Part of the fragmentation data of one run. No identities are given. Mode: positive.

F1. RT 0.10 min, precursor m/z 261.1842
261.1847, 1000
149.0234, 634
116.0549, 75
244.0967, 54
121.0299, 50

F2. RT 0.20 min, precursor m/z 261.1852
261.1843, 1000
149.0233, 574
159.1185, 77
205.1246, 68
150.0285, 60
179.1202, 59

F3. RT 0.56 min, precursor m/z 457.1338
457.1315, 1000
120.0810, 210
166.0862, 178
140.0683, 74
210.0502, 54
317.0889, 29
237.0325, 27
156.0786, 23
219.0193, 20
325.0926, 15

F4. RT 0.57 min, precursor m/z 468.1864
120.0810, 1000
166.0862, 800
121.0844, 102
167.0897, 88
131.0493, 33

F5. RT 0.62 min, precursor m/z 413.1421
413.1417, 1000
120.0811, 268
166.0862, 243
251.0927, 107
210.0512, 82
140.0686, 81
250.0852, 65
282.1473, 46
136.0523, 45
246.1267, 26

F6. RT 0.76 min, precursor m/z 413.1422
413.1412, 1000
251.0883, 152
140.0700, 106
250.0812, 102
282.1489, 58
189.0549, 52
246.1288, 41
185.0450, 37
285.0796, 20
136.0521, 19

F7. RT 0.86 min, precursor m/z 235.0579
235.0575, 1000
166.0863, 312
120.0811, 254
213.9259, 202
213.0267, 186
177.0558, 185
199.0997, 161
155.1085, 160
207.0341, 143
189.0462, 138

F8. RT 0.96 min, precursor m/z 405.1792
245.0696, 1000
217.0746, 659
199.0641, 362
188.0733, 322
227.0589, 193
263.0802, 161
246.0727, 123
359.1742, 113
205.0974, 107
235.0849, 93

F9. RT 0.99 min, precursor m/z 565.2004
188.0705, 1000
205.0970, 325
146.0620, 186
189.0740, 143
206.1036, 40
188.0466, 35

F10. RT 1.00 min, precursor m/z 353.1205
353.1211, 1000
163.0390, 847
156.0772, 180
120.0824, 139
183.1014, 132
221.1680, 97
110.0729, 96
139.1133, 91
136.0773, 83
156.1401, 82

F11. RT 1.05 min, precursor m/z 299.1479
299.1459, 1000
239.1251, 198
241.1084, 192
114.0917, 100
281.1412, 84
187.0305, 43
205.0410, 40
116.0722, 39
240.1318, 38
140.1448, 38

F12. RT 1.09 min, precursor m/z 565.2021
188.0706, 1000
205.0972, 365
146.0600, 192
189.0741, 156
206.1011, 48
159.0939, 35
188.0475, 33
144.0827, 31

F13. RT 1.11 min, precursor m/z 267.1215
166.0863, 1000
120.0812, 667
207.0992, 512
209.0821, 203
221.1289, 178
113.9655, 144
249.1262, 144
99.0456, 125
207.0688, 115
109.0665, 112

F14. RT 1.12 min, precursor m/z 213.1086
213.1096, 1000
125.0600, 243
153.0929, 241
151.0392, 240
188.0370, 188
109.0651, 183
152.1091, 173
170.1180, 164
95.0497, 153
107.0860, 151

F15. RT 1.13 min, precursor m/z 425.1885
188.0705, 1000
205.0973, 338
146.0619, 174
189.0745, 147
140.0683, 88
139.0403, 58
184.0748, 41

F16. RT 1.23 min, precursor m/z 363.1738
303.1411, 1000
304.1443, 166
303.1086, 49
188.0730, 37
303.0928, 37
86.0979, 31

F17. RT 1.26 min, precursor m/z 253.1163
193.0836, 1000
235.1080, 695
121.0400, 194
136.0758, 192
194.0871, 106
236.1109, 90
208.0969, 90
109.0664, 71
97.0661, 61
95.0868, 52

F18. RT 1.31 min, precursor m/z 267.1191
209.0815, 1000
113.9642, 770
245.0105, 670
209.0603, 629
207.1022, 607
139.0520, 407
131.9759, 385
249.1243, 355
99.0457, 348
207.0682, 343

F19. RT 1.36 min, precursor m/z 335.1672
335.1674, 1000
99.0454, 17
319.1307, 12
135.0043, 11
200.9363, 9
129.1032, 9
163.0406, 8
123.0449, 8
95.0503, 8

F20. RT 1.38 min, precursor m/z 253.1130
193.0835, 1000
136.0757, 199
208.0967, 115
194.0871, 113
223.0935, 46
95.0498, 41
165.0544, 33

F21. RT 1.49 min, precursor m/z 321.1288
303.1412, 1000
185.0451, 250
161.0211, 230
188.0571, 154
304.1505, 152
280.1753, 147
87.0455, 128
299.0959, 111
203.0558, 106
120.0823, 104

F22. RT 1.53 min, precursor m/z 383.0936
252.1339, 1000
140.0681, 499
221.0824, 309
234.1246, 295
183.1153, 193
166.0877, 140
120.0819, 138
110.0721, 112
252.1103, 70
220.0730, 70

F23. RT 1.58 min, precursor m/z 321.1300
303.1411, 1000
305.1420, 197
280.1765, 187
86.0614, 128
99.0458, 127
139.0408, 125
87.0452, 109
304.1489, 108
241.1460, 107
84.0818, 69

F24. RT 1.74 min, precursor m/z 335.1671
303.1413, 1000
335.1674, 467
304.1447, 189
137.0598, 38

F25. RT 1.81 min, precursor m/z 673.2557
195.0877, 1000
185.0836, 125
196.0913, 104
138.0662, 51

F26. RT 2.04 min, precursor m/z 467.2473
467.2465, 1000
213.1122, 73
232.0709, 62
167.0703, 62
287.1487, 37
195.1017, 28
209.0805, 25
163.0753, 25
214.1157, 24
259.0794, 20

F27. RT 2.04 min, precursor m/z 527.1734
527.1734, 1000
283.1512, 177
329.0840, 108
465.1732, 108
220.0709, 70
467.1501, 68
383.1322, 63
140.0701, 57
221.0784, 49
267.1608, 44

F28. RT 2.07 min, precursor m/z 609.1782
609.1785, 1000
205.0471, 188
267.0836, 133
365.0846, 48
265.1432, 37
266.1509, 29
120.0822, 24
181.0518, 23
268.0905, 22
325.1664, 17

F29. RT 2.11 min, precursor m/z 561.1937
561.1941, 1000
399.1414, 122
481.2614, 95
400.1526, 42
482.2741, 29
86.0979, 26
181.0521, 23
185.0446, 22
398.1404, 21
167.0722, 20

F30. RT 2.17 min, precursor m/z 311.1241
211.0790, 1000
253.0902, 203
151.0412, 192
212.0823, 166
99.0457, 115
189.1305, 109
225.0914, 106
123.0823, 97
275.1115, 92
125.0980, 89

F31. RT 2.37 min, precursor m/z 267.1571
267.1563, 1000
249.1119, 836
250.1152, 176
159.0804, 142
187.0752, 134
189.0910, 66
131.0855, 65
209.1151, 63
204.0780, 55
219.1013, 49

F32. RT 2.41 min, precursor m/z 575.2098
575.2103, 1000
181.0496, 109
287.0544, 76
235.0570, 67
547.1411, 51
123.0454, 32
86.0978, 31
219.1042, 27
182.0556, 27
151.0407, 26

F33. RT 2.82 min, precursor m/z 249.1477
249.1508, 1000
163.1116, 398
191.1063, 333
145.1012, 324
231.1378, 316
95.0496, 303
189.1300, 271
135.0804, 244
99.0445, 237
109.0650, 237

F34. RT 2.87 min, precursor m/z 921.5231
921.5231, 1000

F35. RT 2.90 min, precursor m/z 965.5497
965.5497, 1000

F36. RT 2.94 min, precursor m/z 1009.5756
1009.5759, 1000

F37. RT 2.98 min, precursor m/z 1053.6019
1053.6018, 1000
1051.6035, 5

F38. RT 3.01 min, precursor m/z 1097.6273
1097.6281, 1000

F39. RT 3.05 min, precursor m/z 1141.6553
1141.6550, 1000

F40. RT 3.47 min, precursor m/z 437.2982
437.2929, 1000
419.2828, 52
125.0961, 49
99.0445, 36
123.0806, 33
107.0859, 32
89.0602, 30
109.0650, 29
95.0860, 28
95.0497, 27

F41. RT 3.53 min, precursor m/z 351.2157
351.2141, 1000
293.1742, 163
183.1015, 110
209.1170, 103
333.2053, 102
251.1250, 95
99.0445, 85
107.0859, 69
149.0981, 69
109.0651, 68

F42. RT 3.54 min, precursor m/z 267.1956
267.1996, 1000
95.0860, 995
81.0705, 884
249.1887, 883
107.0859, 797
93.0703, 733
137.0961, 704
121.1014, 678
123.0806, 630
125.0963, 545

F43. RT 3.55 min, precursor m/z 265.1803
95.0860, 1000
247.1690, 914
137.0961, 855
107.0859, 667
145.1012, 622
229.1586, 614
81.0705, 593
187.1482, 591
173.0597, 580
111.0807, 575

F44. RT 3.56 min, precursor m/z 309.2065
309.2089, 1000
123.0807, 439
99.0445, 429
291.2003, 423
107.0859, 405
125.0962, 405
163.1118, 378
95.0860, 346
109.0651, 340
93.0703, 321

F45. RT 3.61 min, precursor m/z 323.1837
323.1827, 1000
99.0445, 42
109.0652, 40
107.0859, 38
93.0704, 38
95.0861, 37
123.0807, 34
135.0804, 34
153.0911, 32
121.0651, 30

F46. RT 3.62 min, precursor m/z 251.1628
251.1622, 1000
169.1223, 181
93.0704, 175
133.1013, 174
123.0807, 126
151.1118, 124
233.1530, 122
85.0654, 103
175.1118, 94
95.0860, 94

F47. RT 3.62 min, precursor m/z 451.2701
451.2681, 1000
335.1826, 366
393.2245, 146
336.1861, 81
433.2579, 74
251.1253, 51
377.1928, 46
394.2282, 38
125.0963, 29
137.0598, 26

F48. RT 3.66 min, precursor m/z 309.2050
99.0445, 1000
205.1223, 835
309.2090, 754
291.1948, 683
223.1328, 614
109.0651, 390
127.1119, 379
123.0807, 363
163.1117, 337
125.0962, 330

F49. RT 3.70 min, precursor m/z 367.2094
99.0445, 1000
109.0651, 754
95.0861, 727
107.0859, 689
125.0963, 570
93.0704, 562
81.0705, 550
123.0807, 532
119.0872, 485
133.1012, 485

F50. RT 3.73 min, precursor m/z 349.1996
349.1985, 1000
333.2054, 76
125.0963, 72
99.0445, 69
107.0859, 49
183.1019, 47
315.1954, 39
93.0704, 38
95.0860, 37
149.0981, 37

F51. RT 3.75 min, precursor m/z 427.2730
125.0963, 1000
93.0704, 967
107.0859, 939
133.1013, 811
99.0444, 808
109.0651, 789
95.0860, 582
123.0806, 578
275.1272, 573
123.0455, 559

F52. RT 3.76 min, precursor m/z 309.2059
309.2090, 1000
107.0859, 484
291.2002, 473
99.0445, 452
205.1222, 430
125.0962, 424
123.0806, 385
95.0860, 382
127.1118, 375
223.1326, 359

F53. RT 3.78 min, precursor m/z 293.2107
277.2208, 1000
95.0860, 841
107.0859, 838
151.1117, 775
99.0445, 761
99.0808, 741
93.0704, 711
81.0705, 696
209.1171, 625
125.0963, 617

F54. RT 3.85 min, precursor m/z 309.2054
309.2091, 1000
291.2003, 478
99.0445, 472
107.0859, 465
125.0963, 464
123.0806, 394
95.0860, 358
93.0704, 343
99.0809, 333
109.1015, 333

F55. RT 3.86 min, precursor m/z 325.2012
325.2052, 1000
99.0445, 857
95.0860, 641
107.0858, 579
125.0962, 535
137.0598, 534
93.0704, 510
123.0806, 509
81.0705, 503
97.0653, 443

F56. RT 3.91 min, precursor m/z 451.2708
451.2684, 1000
433.2578, 87
99.0446, 84
309.1672, 73
125.0963, 63
165.0931, 60
107.0858, 56
249.1504, 53
137.0600, 52
393.2236, 47

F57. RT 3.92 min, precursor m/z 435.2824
435.2780, 1000
201.1120, 71
167.0701, 53
125.0962, 45
377.2307, 44
107.0860, 43
99.0445, 42
401.2254, 41
109.0652, 40
209.0806, 38

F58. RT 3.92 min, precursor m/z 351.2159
351.2205, 1000
99.0446, 127
107.0859, 122
123.0806, 116
109.0651, 115
95.0860, 111
133.1013, 105
81.0704, 104
93.0704, 99
119.0858, 97

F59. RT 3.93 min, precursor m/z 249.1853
163.1118, 1000
249.1888, 908
123.0806, 744
95.0860, 575
145.1012, 572
81.0705, 532
93.0704, 530
231.1743, 499
133.1013, 471
107.0859, 441

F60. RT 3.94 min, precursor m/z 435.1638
435.1639, 1000
125.0962, 77
167.0725, 60
201.1120, 57
107.0859, 52
227.1274, 48
99.0445, 45
377.1563, 44
209.0803, 41
401.2181, 40

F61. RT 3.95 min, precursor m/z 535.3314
535.3286, 1000
89.0602, 77
309.1670, 70
125.0963, 67
227.1270, 65
419.2433, 58
517.3188, 48
137.0595, 46
107.0859, 45
335.1828, 42

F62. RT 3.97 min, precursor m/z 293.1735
293.1774, 1000
93.0704, 423
99.0809, 408
107.0859, 407
99.0445, 404
123.0806, 379
95.0860, 373
81.0705, 316
133.1013, 311
123.0436, 302

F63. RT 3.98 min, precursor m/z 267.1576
267.1568, 1000
123.0806, 349
95.0860, 328
81.0705, 321
121.1014, 302
111.0444, 280
209.1172, 267
107.0859, 264
93.0704, 264
99.0445, 241

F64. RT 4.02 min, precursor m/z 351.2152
351.2143, 1000
95.0860, 140
99.0445, 104
107.0859, 97
93.0704, 93
125.0978, 88
123.0807, 85
81.0704, 78
333.2114, 74
109.0650, 71

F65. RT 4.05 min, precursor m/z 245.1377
125.0962, 1000
189.1120, 875
97.1016, 811
124.0871, 287
107.0858, 251
83.0861, 236
227.1272, 204
171.1015, 193
115.0757, 155
81.0713, 134

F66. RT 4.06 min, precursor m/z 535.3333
535.3286, 1000
125.0962, 80
335.1832, 74
89.0603, 72
227.1270, 54
401.2172, 53
107.0857, 51
477.2849, 49
309.1668, 48
419.2466, 46

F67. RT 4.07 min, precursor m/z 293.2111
209.1171, 1000
95.0496, 736
95.0860, 619
93.0704, 595
151.1117, 591
107.0859, 572
149.0961, 557
81.0704, 551
163.1117, 516
277.2208, 490

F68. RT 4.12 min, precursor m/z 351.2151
351.2140, 1000
107.0858, 47
95.0860, 41
93.0703, 40
99.0445, 35
81.0704, 34
123.0805, 33
125.0964, 30
109.1015, 29
149.0961, 28

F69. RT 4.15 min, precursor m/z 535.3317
535.3284, 1000
477.2832, 88
89.0603, 85
125.0962, 80
335.1822, 79
419.2414, 74
107.0859, 66
137.0599, 63
309.1678, 53
393.2244, 51

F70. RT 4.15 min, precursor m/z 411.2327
411.2348, 1000
125.0978, 228
240.1589, 225
99.0455, 171
81.0705, 168
107.0859, 168
123.0807, 168
95.0859, 162
109.1015, 157
109.0652, 132

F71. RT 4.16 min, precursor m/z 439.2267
227.1274, 1000
107.0859, 929
125.0962, 925
95.0870, 910
149.0962, 860
93.0703, 796
213.1153, 775
81.0705, 750
109.0650, 718
95.0496, 636

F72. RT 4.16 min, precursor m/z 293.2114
293.2156, 1000
151.1116, 808
93.0703, 590
107.0858, 542
95.0860, 539
95.0496, 526
81.0704, 452
123.0806, 443
99.0808, 416
275.2049, 405

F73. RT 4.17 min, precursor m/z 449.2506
139.0501, 1000
193.1203, 811
125.0963, 796
107.0860, 645
227.1311, 645
95.0859, 605
121.0398, 584
351.2207, 568
99.0456, 562
137.0615, 546

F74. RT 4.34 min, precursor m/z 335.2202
335.2250, 1000
95.0860, 60
81.0704, 57
107.0859, 57
93.0703, 53
317.2149, 45
125.0978, 44
121.1013, 40
99.0445, 40
109.0663, 38

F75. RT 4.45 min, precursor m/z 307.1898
307.1887, 1000
289.1799, 798
205.1223, 670
107.0858, 551
291.2003, 528
93.0704, 438
123.0806, 420
95.0860, 416
109.0664, 395
81.0705, 390

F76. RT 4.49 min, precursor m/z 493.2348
107.0859, 1000
125.0977, 966
123.0806, 840
109.1016, 766
99.0445, 692
93.0704, 627
109.0652, 626
95.0860, 595
81.0713, 566
153.0909, 556

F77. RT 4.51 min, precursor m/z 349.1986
349.1984, 1000
81.0705, 86
95.0859, 85
107.0857, 81
333.2125, 76
125.0977, 74
99.0445, 70
93.0704, 64
109.0650, 58
123.0806, 57

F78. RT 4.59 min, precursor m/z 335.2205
335.2252, 1000
125.0963, 226
95.0871, 216
81.0705, 183
107.0858, 172
123.0807, 166
93.0704, 163
109.0653, 153
109.1015, 148
317.2159, 148

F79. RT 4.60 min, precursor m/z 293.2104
275.2003, 1000
107.0859, 564
149.0961, 560
151.1117, 511
81.0705, 456
95.0860, 425
93.0704, 410
133.1012, 404
119.0858, 390
125.0962, 369

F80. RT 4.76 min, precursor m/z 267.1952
249.1848, 1000
95.0860, 867
81.0705, 773
109.1015, 571
93.0704, 510
121.1014, 481
107.0859, 440
133.1013, 396
251.2009, 386
99.0445, 381

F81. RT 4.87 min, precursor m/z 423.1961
423.1974, 1000
109.1016, 64
95.0860, 63
81.0705, 62
93.0704, 56
107.0859, 50
109.0651, 44
125.0963, 41
133.1029, 41
95.0496, 40

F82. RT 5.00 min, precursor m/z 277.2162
81.0704, 1000
95.0860, 992
93.0703, 959
107.0858, 796
121.1013, 752
135.1168, 641
105.0702, 572
109.1015, 549
119.0857, 467
79.0548, 465

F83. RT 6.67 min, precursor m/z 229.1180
188.1083, 1000
147.0684, 666
187.0979, 464
188.0941, 253
149.0843, 229
148.0887, 223
189.1152, 188
161.0821, 186
147.0805, 180
106.0404, 168

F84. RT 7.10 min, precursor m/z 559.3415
279.0272, 1000
222.9647, 704
335.0888, 132
280.0310, 121
204.9539, 107
128.9245, 83
127.0216, 76
95.0505, 60
223.9715, 52
281.0292, 52

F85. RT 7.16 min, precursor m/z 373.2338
327.2270, 1000
90.9783, 661
373.2357, 291
328.2302, 269
255.2368, 142
327.1934, 61
223.7623, 31

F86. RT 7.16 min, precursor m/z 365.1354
365.1358, 1000
320.2964, 195
110.0725, 54
321.3014, 48
319.2265, 33
163.0000, 28
163.0995, 26
98.9851, 25
273.2355, 24

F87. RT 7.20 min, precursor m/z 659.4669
659.4642, 1000
419.2629, 81
87.0455, 80
117.0927, 77
101.0610, 59
429.2916, 26
175.1348, 22
115.0771, 21
89.0609, 21
99.0812, 21

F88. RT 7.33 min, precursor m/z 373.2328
327.2268, 1000
90.9772, 636
373.2364, 273
328.2303, 261
255.2350, 126
327.1920, 66
343.0861, 40
204.0006, 34
282.1574, 31

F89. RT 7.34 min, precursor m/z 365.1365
365.1353, 1000
320.2948, 246
321.3029, 65
110.0722, 58
319.2272, 54
184.8909, 54
162.9995, 41
90.9777, 34
110.0638, 29
137.0992, 27

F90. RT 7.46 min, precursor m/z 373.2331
327.2271, 1000
90.9772, 736
328.2291, 296
373.2367, 263
255.2332, 99
328.1960, 53
190.9545, 34

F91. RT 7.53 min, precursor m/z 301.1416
301.1415, 1000
240.2318, 601
112.0885, 323
177.1148, 245
136.0882, 148
110.0724, 146
241.2383, 122
98.0725, 115
214.1106, 115
97.0773, 114

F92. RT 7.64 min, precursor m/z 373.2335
90.9772, 1000
327.2270, 972
328.2302, 311
373.2348, 258
255.2349, 142
329.2440, 51
333.1555, 35
176.1844, 31

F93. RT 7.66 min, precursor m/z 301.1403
240.2320, 1000
110.0729, 447
112.0884, 323
122.0724, 163
95.0617, 160
151.0985, 151
85.0772, 149
241.2380, 144
109.0776, 143
90.9777, 132

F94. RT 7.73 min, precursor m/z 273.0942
273.0943, 1000
80.9485, 384
150.1046, 119
124.0886, 94
233.0798, 92
110.0725, 80
230.1433, 73
148.0889, 72
112.0881, 64
90.9777, 59

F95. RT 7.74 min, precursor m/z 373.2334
90.9771, 1000
327.2267, 737
255.2315, 239
373.2356, 198
328.2301, 186
80.9491, 143
158.9658, 115
236.9085, 30

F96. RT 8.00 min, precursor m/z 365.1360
365.1366, 1000
90.9772, 849
220.9373, 176
320.8327, 55
349.9832, 54
206.9312, 48
103.0117, 47
116.9400, 44
112.0421, 41

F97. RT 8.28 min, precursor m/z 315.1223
149.0596, 1000
105.0349, 170
150.0633, 106

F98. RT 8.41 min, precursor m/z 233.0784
233.0821, 1000
113.9652, 171
99.9883, 148
211.9439, 130
117.9992, 105
193.9321, 92
84.9609, 62
88.0225, 58
118.0873, 53
176.9404, 50

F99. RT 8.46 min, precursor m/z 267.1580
267.1566, 1000
244.8857, 894
216.8909, 374
234.9053, 283
209.1199, 175
249.1500, 96
99.0450, 69
95.0864, 68
109.0659, 67
243.8934, 65

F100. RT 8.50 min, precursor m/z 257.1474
140.0681, 1000
234.9556, 136
257.1492, 57
253.8849, 51
217.9617, 49
200.9205, 45
197.8936, 37
141.0735, 33
215.9052, 30

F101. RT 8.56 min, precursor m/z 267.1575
267.1564, 1000
244.8860, 761
216.8912, 414
234.9051, 325
209.1198, 162
95.0867, 87
99.0454, 72
249.1519, 65
256.9416, 59
231.1416, 58

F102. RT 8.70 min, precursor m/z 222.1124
155.9768, 1000
222.1160, 938
200.9723, 809
177.9563, 530
156.9827, 484
200.0198, 454
119.0494, 424
113.9640, 381
159.9691, 325
178.1255, 295

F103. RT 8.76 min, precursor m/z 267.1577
267.1563, 1000
244.8856, 521
216.8942, 328
234.9054, 174
249.1519, 171
95.0870, 82
209.1186, 76
81.0711, 53
261.8664, 49
243.8900, 49

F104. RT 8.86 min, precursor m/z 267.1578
267.1568, 1000
244.8863, 618
216.8908, 338
234.9048, 236
249.1510, 92
99.0453, 85
209.1193, 75
167.1086, 72
95.0870, 70
109.1022, 68

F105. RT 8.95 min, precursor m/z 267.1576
267.1571, 1000
244.8857, 512
216.8912, 402
234.9045, 275
249.1509, 158
209.1183, 124
99.0453, 91
95.0865, 75
245.8877, 72
123.0812, 63

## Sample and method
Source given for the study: Homo sapiens
Mass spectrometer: Q Exactive
Preparation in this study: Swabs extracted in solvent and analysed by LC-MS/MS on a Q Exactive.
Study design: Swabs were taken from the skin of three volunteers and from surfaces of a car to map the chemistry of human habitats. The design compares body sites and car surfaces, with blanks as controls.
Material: car surface swab
Area: passenger
Project: MS Group 3 through 3
